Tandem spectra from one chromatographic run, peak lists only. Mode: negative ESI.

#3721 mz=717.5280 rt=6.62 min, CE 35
peaks = [(96.866,15),(99.009,100),(105.021,15),(351.668,17),(446.739,17),(551.627,21)]

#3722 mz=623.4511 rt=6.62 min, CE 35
peaks = [(79.408,8),(83.692,9),(93.405,8),(114.170,9),(124.304,9),(129.597,9),(173.409,100),(209.635,9),(247.499,9),(248.687,9)]

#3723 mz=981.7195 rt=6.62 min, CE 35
peaks = [(171.101,9),(177.010,9),(194.864,9),(255.232,100),(256.234,11),(281.247,22),(293.211,13),(295.224,16),(297.243,23),(528.417,10)]

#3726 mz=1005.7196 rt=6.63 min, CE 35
peaks = [(137.996,14),(163.046,17),(172.945,18),(186.140,16),(281.247,100),(295.226,40),(375.700,19),(587.385,18),(625.882,20),(717.061,21)]

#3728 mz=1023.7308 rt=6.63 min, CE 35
peaks = [(110.900,10),(126.124,13),(153.092,16),(160.147,11),(171.102,24),(255.231,18),(281.247,100),(295.226,30),(297.242,31),(613.101,19)]

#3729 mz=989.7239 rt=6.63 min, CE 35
peaks = [(100.120,18),(193.820,28),(206.873,29),(253.215,29),(281.247,100),(391.694,30),(488.071,30),(509.018,33),(527.034,37),(686.043,33)]

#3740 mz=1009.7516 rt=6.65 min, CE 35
peaks = [(180.822,8),(256.941,9),(281.247,100),(293.212,9),(295.226,42),(297.242,21),(329.231,22),(366.842,9),(524.018,9),(683.090,8)]

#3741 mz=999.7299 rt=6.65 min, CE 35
peaks = [(131.852,6),(155.107,8),(171.101,18),(196.928,7),(213.046,7),(236.014,8),(255.231,100),(281.247,9),(295.226,47),(297.243,11)]

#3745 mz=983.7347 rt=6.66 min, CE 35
peaks = [(255.232,100),(256.236,12),(281.247,17),(295.227,34),(297.241,23),(329.233,16),(529.989,12),(637.308,10),(798.137,10),(860.776,10)]

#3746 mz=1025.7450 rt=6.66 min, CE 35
peaks = [(155.107,15),(171.102,13),(209.117,9),(226.250,8),(281.247,100),(282.251,9),(295.226,45),(297.242,19),(429.016,8),(489.119,8)]

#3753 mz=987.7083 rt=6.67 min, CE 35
peaks = [(105.996,35),(132.112,35),(132.126,35),(255.231,58),(281.247,100),(295.226,84),(354.161,50),(354.842,54),(727.425,54),(987.706,69)]

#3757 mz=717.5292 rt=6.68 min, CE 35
peaks = [(85.092,40),(99.009,100),(135.950,35),(191.024,40),(267.309,38),(296.355,36),(313.776,40),(327.706,41),(374.172,42),(640.174,48)]

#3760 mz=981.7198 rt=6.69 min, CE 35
peaks = [(155.106,18),(171.102,20),(255.231,100),(281.246,18),(293.211,21),(295.226,28),(297.241,23),(381.942,13),(445.891,13),(614.898,12)]

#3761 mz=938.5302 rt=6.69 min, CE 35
peaks = [(112.985,100),(197.878,37),(203.777,35),(269.822,36),(302.719,34),(393.138,37),(505.499,40),(652.183,39),(712.716,41),(750.042,42)]

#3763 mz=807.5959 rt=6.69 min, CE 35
peaks = [(125.060,6),(143.070,5),(169.049,7),(187.060,23),(255.231,7),(281.247,33),(629.520,13),(761.419,6),(761.618,8),(807.596,100)]

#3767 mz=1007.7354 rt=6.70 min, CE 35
peaks = [(112.985,15),(171.102,15),(186.806,14),(258.310,14),(281.247,100),(293.211,21),(295.226,23),(297.242,21),(441.191,16),(512.026,16)]

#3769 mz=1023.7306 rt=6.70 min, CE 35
peaks = [(281.247,100),(283.264,12),(295.226,31),(297.242,27),(411.507,11),(446.964,13),(449.018,12),(489.351,11),(588.151,12),(748.830,11)]

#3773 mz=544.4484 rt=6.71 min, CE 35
peaks = [(106.000,8),(113.974,7),(180.806,7),(210.904,7),(283.867,7),(349.334,7),(447.162,8),(462.287,10),(480.295,55),(498.306,100)]

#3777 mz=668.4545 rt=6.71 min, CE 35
peaks = [(100.933,100),(115.119,10),(115.920,60),(122.131,9),(124.066,10),(158.975,97),(621.742,10)]

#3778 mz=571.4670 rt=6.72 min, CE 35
peaks = [(76.965,32),(112.946,32),(133.050,39),(204.961,33),(259.157,34),(391.232,61),(393.235,83),(454.760,37),(525.331,100)]

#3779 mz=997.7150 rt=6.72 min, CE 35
peaks = [(171.102,6),(255.232,100),(281.247,10),(293.209,10),(295.226,26),(297.242,27),(311.743,6),(470.745,6),(793.614,10),(911.140,8)]

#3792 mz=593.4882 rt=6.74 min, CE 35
peaks = [(84.009,100),(161.899,19),(208.072,20),(281.725,18),(471.335,21),(497.836,19),(508.472,29)]

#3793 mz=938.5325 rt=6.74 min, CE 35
peaks = [(112.985,100),(220.909,18),(238.025,18),(304.725,18),(332.899,19),(342.106,20),(363.829,20),(497.828,21),(830.919,18),(892.621,23)]

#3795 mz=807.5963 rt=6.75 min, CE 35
peaks = [(125.060,8),(187.060,28),(255.231,39),(281.247,57),(627.519,12),(628.521,7),(629.521,25),(761.421,14),(761.615,10),(807.598,100)]

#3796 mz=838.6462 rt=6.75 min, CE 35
peaks = [(194.084,3),(199.133,5),(225.111,4),(255.231,15),(256.236,6),(281.247,13),(282.250,7),(361.312,3),(792.611,6),(838.645,100)]

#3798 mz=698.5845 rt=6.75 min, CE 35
peaks = [(81.519,9),(85.669,8),(91.777,11),(111.238,8),(159.026,9),(169.517,9),(173.409,100),(234.510,9),(316.218,8)]

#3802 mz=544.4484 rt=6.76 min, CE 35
peaks = [(86.999,6),(102.006,6),(148.023,7),(296.904,7),(328.865,7),(391.234,9),(472.780,7),(480.295,59),(498.306,100),(544.448,24)]

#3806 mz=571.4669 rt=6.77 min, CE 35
peaks = [(89.954,50),(110.948,41),(184.890,49),(330.277,48),(338.833,43),(387.161,48),(392.237,45),(393.233,100),(435.812,46),(525.330,52)]

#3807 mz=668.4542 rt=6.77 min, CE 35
peaks = [(100.933,92),(103.130,3),(115.920,49),(158.975,100),(162.990,3),(169.048,3),(298.912,2),(484.039,2),(638.855,3),(656.007,3)]

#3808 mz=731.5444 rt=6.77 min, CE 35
peaks = [(113.025,33),(255.234,9),(462.288,24),(463.291,56),(552.338,15),(553.341,63),(594.385,16),(595.388,40),(685.438,100),(731.549,29)]

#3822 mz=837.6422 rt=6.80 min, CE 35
peaks = [(199.133,26),(225.112,22),(226.115,16),(255.231,100),(256.235,49),(281.247,81),(282.250,65),(355.812,15),(430.477,16),(792.611,27)]

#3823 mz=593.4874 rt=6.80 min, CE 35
peaks = [(82.093,24),(84.009,100),(96.982,27),(138.095,23),(150.866,22),(342.329,26),(471.683,22),(508.473,44)]

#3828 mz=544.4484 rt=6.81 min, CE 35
peaks = [(145.114,9),(153.933,9),(176.074,10),(281.010,9),(375.236,14),(391.233,11),(404.686,9),(480.295,75),(498.305,100),(544.447,12)]

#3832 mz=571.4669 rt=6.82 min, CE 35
peaks = [(93.099,24),(100.941,27),(227.931,27),(262.212,32),(302.845,36),(370.219,29),(391.233,37),(393.233,100),(525.329,80)]

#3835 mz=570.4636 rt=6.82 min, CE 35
peaks = [(143.939,16),(240.929,17),(271.929,15),(338.211,15),(391.232,51),(392.235,100),(412.278,15),(454.557,17),(480.296,18),(524.332,64)]

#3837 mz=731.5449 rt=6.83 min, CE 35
peaks = [(113.025,100),(279.233,11),(281.249,16),(462.288,13),(463.290,25),(469.319,21),(553.341,28),(595.388,23),(685.438,43),(731.550,33)]

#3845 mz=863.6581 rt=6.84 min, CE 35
peaks = [(130.982,3),(158.978,4),(199.133,3),(241.011,4),(243.122,2),(281.247,49),(283.263,4),(532.001,2),(817.616,8),(863.657,100)]

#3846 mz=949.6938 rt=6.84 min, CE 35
peaks = [(125.096,19),(129.055,19),(181.122,29),(243.123,22),(255.232,44),(281.247,38),(581.401,16),(763.607,30),(819.632,100),(949.682,71)]

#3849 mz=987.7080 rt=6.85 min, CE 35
peaks = [(132.052,23),(272.761,34),(281.247,72),(450.806,37),(460.867,30),(606.994,36),(913.068,36),(970.413,32),(987.704,100)]

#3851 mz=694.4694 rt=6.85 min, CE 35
peaks = [(83.050,10),(100.933,90),(109.007,3),(115.920,42),(116.928,3),(142.163,4),(158.975,100),(381.971,3),(417.448,4),(553.007,4)]

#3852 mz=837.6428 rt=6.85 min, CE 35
peaks = [(189.138,33),(238.240,32),(255.232,94),(256.235,66),(281.247,100),(282.250,78),(527.169,49),(528.353,35),(604.208,33),(792.603,91)]

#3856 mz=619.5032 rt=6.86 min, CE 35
peaks = [(84.009,100),(238.090,26),(310.217,26),(344.069,23),(349.414,25),(388.103,27),(421.055,26),(461.027,22),(534.488,99),(573.349,33)]

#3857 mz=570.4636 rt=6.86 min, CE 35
peaks = [(104.056,36),(224.027,44),(261.746,46),(477.058,39),(480.295,99),(526.335,100)]

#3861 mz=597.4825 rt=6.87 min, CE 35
peaks = [(122.050,63),(128.159,63),(161.838,58),(185.977,64),(552.499,100)]

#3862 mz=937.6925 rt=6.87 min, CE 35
peaks = [(118.087,46),(139.138,56),(188.960,54),(200.173,60),(255.232,99),(281.247,100),(315.116,62),(370.351,69),(390.198,70),(891.618,66)]

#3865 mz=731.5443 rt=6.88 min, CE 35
peaks = [(113.025,100),(281.249,16),(462.289,18),(463.290,32),(469.319,22),(552.338,15),(553.340,39),(595.388,31),(685.438,62),(731.550,39)]

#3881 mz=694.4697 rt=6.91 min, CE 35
peaks = [(83.050,10),(99.925,4),(100.933,98),(109.848,3),(115.920,48),(158.974,100),(224.099,4),(396.393,3),(421.273,4)]

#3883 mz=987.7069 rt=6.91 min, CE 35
peaks = [(116.890,45),(153.897,45),(196.008,50),(234.142,57),(263.174,52),(281.246,100),(450.672,60),(648.097,64)]

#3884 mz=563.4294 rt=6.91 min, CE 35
peaks = [(83.079,17),(139.076,54),(159.995,17),(177.875,22),(195.923,17),(267.864,21),(461.363,19),(514.910,19),(563.430,100)]

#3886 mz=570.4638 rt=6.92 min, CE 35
peaks = [(185.880,13),(249.937,13),(250.793,11),(287.908,13),(391.233,35),(392.235,100),(398.765,11),(480.297,18),(524.332,74),(570.461,26)]

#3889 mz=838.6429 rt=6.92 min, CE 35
peaks = [(169.094,10),(255.232,11),(281.246,13),(282.250,16),(283.261,11),(310.113,10),(500.410,11),(660.350,13),(792.602,25),(838.643,100)]

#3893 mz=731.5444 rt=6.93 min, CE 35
peaks = [(113.025,47),(158.975,9),(462.288,38),(463.290,59),(552.338,20),(553.341,74),(594.385,15),(595.388,50),(685.439,100),(731.548,17)]

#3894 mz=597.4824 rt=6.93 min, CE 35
peaks = [(93.092,35),(111.902,41),(224.805,41),(310.273,100),(368.887,36),(393.142,42),(393.762,35),(444.041,35),(467.102,38),(552.498,73)]

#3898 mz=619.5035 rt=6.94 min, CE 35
peaks = [(82.974,62),(84.008,100),(148.872,68),(203.797,70),(248.742,70),(253.138,68),(272.996,67),(534.488,87),(567.754,83),(614.146,71)]

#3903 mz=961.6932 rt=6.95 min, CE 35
peaks = [(139.061,46),(142.851,46),(244.193,75),(247.909,59),(255.231,83),(257.237,54),(281.247,100)]

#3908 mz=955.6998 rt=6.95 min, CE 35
peaks = [(255.231,74),(281.247,66),(300.332,40),(362.961,38),(455.784,39),(621.751,39),(692.043,40),(777.546,46),(909.647,100),(955.692,68)]

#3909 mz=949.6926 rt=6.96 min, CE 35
peaks = [(125.096,24),(129.055,59),(187.097,15),(255.231,72),(281.247,55),(301.925,14),(327.228,20),(763.607,45),(772.273,15),(949.685,100)]

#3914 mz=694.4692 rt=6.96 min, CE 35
peaks = [(89.859,19),(100.933,97),(115.920,50),(147.126,24),(158.975,100),(318.930,24),(338.855,20),(496.342,22),(648.334,27)]

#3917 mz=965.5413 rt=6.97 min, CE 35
peaks = [(112.934,34),(112.985,73),(185.024,42),(202.067,48),(255.232,100),(281.247,70),(372.320,53),(499.361,58),(513.271,54),(917.906,60)]

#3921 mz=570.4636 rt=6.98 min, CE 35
peaks = [(80.088,12),(102.925,11),(162.212,11),(200.965,14),(212.039,11),(391.233,41),(392.235,100),(476.316,12),(480.293,15),(524.332,55)]

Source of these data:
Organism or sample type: Homo sapiens
Instrument: Obitrap ID-X Tribrid
Time: 872 days post-mortem
Clinical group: deceased body donor
Decomposition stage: Skeletonised
Method: HILIC, negative ESI, metabolomics
Material: tibial bone
Data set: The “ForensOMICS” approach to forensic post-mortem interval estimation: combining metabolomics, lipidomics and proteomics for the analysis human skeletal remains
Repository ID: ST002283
